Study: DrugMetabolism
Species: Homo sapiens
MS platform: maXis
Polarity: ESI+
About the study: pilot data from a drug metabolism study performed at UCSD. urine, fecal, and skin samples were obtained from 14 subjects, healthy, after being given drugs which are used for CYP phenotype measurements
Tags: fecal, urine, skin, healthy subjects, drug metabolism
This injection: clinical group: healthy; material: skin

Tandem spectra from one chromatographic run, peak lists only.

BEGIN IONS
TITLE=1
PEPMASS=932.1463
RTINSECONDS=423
930.6285 999
929.6794 422
326.0379 319
261.9677 309
320.0890 309
389.2476 309
386.7971 268
883.9692 268
929.1838 268
369.2263 257
END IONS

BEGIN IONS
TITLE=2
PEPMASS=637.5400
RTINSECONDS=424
637.5397 999
337.1049 84
217.1029 60
155.0790 56
635.5242 55
423.3622 52
93.0652 47
309.2824 46
635.3830 44
77.0488 40
END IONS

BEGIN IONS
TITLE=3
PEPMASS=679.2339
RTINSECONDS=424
365.1372 999
337.1052 444
366.1393 269
338.1078 65
END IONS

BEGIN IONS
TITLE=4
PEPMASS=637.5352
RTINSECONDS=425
637.5375 999
133.0859 58
309.2825 55
174.0793 51
467.1929 46
381.3025 45
325.1934 44
337.1020 39
356.2891 36
605.8867 36
END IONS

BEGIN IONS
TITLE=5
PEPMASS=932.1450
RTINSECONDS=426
932.1416 999
930.6401 205
206.1380 98
244.1646 83
929.6675 81
929.1450 61
679.4637 53
930.1487 53
87.0169 52
245.1692 50
END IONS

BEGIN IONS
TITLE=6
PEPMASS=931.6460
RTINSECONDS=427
931.6416 999
929.6682 154
929.1615 139
505.3360 80
357.0594 57
679.4797 53
331.7305 52
447.2976 48
176.1217 46
331.2376 44
END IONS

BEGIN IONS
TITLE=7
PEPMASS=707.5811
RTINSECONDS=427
707.5817 999
365.1382 503
366.1405 182
175.1329 39
117.0830 38
309.2794 33
310.2816 25
367.1420 24
641.4466 24
331.2302 21
END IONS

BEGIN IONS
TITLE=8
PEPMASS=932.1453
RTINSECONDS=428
932.1437 999
929.6647 123
930.6331 107
929.1627 93
175.1298 70
929.2209 52
115.0715 52
930.1774 51
901.6735 39
337.0823 36
END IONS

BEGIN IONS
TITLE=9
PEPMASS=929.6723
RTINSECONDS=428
621.4236 999
244.1672 756
853.6031 704
505.3361 628
157.1165 602
795.5540 589
133.0861 474
679.4552 474
291.2151 448
824.2158 448
END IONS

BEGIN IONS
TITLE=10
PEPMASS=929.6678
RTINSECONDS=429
929.6660 999
737.4951 841
244.1682 757
679.4504 726
447.3152 526
389.2551 452
474.3706 431
157.1162 410
795.5973 410
302.7169 389
END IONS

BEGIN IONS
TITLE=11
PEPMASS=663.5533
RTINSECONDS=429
663.5531 999
607.3770 187
551.3341 180
495.2701 89
117.0876 78
311.2823 71
608.3928 57
660.4454 57
247.1592 52
661.5375 52
END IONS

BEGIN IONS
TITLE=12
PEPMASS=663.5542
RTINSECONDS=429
663.5532 999
495.2684 97
551.3313 80
607.3788 75
337.1127 51
383.1456 42
661.4489 40
210.0858 39
439.1995 39
619.0089 36
END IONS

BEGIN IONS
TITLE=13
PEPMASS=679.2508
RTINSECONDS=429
365.1356 999
337.1035 336
366.1413 248
338.1073 82
END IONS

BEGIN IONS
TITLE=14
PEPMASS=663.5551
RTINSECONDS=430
663.5536 999
495.2692 75
551.3311 70
607.3951 67
365.1454 51
643.5887 42
660.5070 32
608.3966 31
552.3463 30
309.2766 29
END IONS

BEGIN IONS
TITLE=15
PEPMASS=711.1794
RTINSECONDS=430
707.5782 999
708.5840 833
365.1366 733
366.1385 434
709.5916 228
175.1310 143
108.0826 127
166.1271 125
709.5284 106
137.1029 77
END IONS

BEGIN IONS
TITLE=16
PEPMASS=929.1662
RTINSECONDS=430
929.1688 999
621.4146 713
215.1397 558
795.5381 419
679.4637 404
854.5825 389
273.1725 375
563.3630 367
912.6249 367
355.0764 345
END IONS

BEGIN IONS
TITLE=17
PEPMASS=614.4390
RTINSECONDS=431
283.2615 999
215.1464 350
117.0879 344
233.1754 335
217.1088 301
447.2954 212
254.1919 191
186.1237 172
195.8045 172
137.1056 160
END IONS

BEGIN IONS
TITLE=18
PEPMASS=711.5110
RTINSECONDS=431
707.5831 999
708.5824 888
365.1344 360
366.1391 303
709.5883 286
709.6166 277
117.0868 207
166.1243 150
108.0832 131
195.1507 124
END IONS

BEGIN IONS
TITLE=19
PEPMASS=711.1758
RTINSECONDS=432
365.1363 999
707.5831 997
708.5849 989
366.1401 706
709.5895 306
233.1713 223
195.1490 200
707.4968 200
117.0849 192
337.0954 174
END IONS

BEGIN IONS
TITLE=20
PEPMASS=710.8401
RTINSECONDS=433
707.5828 999
365.1374 908
708.5792 423
366.1405 361
117.0882 241
175.1349 171
367.1422 97
159.1360 96
206.1374 74
337.2435 72
END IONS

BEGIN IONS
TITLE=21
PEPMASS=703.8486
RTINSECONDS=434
365.1360 999
117.0870 253
309.2799 226
175.1305 209
233.1735 176
108.0807 138
366.1380 138
157.1221 72
115.0758 66
176.1358 65
END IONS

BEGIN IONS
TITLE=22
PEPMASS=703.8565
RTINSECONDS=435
365.1358 999
309.2781 208
108.0829 185
137.1031 145
366.1346 127
310.2827 124
115.0721 113
117.0861 113
233.1758 102
175.1323 97
END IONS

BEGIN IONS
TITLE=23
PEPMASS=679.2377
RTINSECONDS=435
365.1371 999
337.1031 435
366.1389 407
338.1080 106
283.2608 88
END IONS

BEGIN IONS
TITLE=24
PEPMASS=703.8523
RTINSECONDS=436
365.1365 999
108.0826 254
366.1370 220
115.0731 189
175.1336 185
309.2740 181
117.0877 174
233.1745 157
101.0912 130
195.1436 126
END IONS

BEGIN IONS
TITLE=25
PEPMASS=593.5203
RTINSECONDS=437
593.5116 999
309.3322 171
365.1422 164
227.1830 125
311.3058 122
121.0997 115
166.0595 108
372.0713 105
400.2497 105
578.3990 99
END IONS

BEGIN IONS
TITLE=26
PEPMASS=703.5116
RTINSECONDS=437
365.1375 999
175.1320 449
117.0888 408
309.2719 221
366.1449 186
99.0772 173
233.1741 153
176.1370 105
137.1096 88
262.1979 86
END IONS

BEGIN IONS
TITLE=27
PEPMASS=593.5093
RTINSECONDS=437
593.5166 999
309.3148 128
433.2945 122
203.0347 109
175.1274 100
445.2332 100
310.3152 97
546.0042 94
262.1953 87
167.1089 84
END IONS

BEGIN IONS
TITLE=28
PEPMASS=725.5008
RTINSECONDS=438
725.4983 999
663.4547 431
551.3355 204
607.4059 127
664.4583 116
117.0889 107
213.7870 104
495.2590 102
552.3411 98
307.0998 86
END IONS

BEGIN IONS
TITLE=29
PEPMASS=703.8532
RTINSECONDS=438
365.1349 999
175.1325 331
117.0871 135
233.1693 115
291.2212 113
87.0392 108
366.1407 103
166.1229 95
309.2740 87
108.0825 85
END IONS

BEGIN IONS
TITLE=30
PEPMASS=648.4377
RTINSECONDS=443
337.1046 999
648.4437 182
338.1035 136
END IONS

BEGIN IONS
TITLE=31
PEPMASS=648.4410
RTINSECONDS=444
337.1052 999
338.1063 163
648.4407 157
END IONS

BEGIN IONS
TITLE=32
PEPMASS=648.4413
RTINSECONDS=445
337.1038 999
648.4405 273
338.1092 190
END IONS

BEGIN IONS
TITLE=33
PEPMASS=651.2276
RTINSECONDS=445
337.1048 999
648.1066 228
648.4418 219
338.1076 205
648.7739 194
649.1065 89
END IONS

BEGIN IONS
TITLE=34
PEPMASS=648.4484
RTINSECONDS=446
337.1068 999
648.4397 361
338.1098 117
END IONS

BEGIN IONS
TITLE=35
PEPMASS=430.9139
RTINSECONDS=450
226.9517 999
158.9659 193
90.9716 185
271.1278 95
428.2686 87
428.2062 84
296.8502 75
388.0887 69
247.0344 64
300.7965 61
END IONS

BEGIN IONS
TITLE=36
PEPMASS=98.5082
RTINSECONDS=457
86.9988 999
96.0061 542
88.0002 82
77.9915 56
89.9609 53
END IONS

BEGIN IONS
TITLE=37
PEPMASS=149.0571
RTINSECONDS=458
149.0577 999
105.0281 266
84.0410 89
133.9482 72
139.9917 72
92.0569 59
107.9472 52
132.0008 52
84.9561 42
END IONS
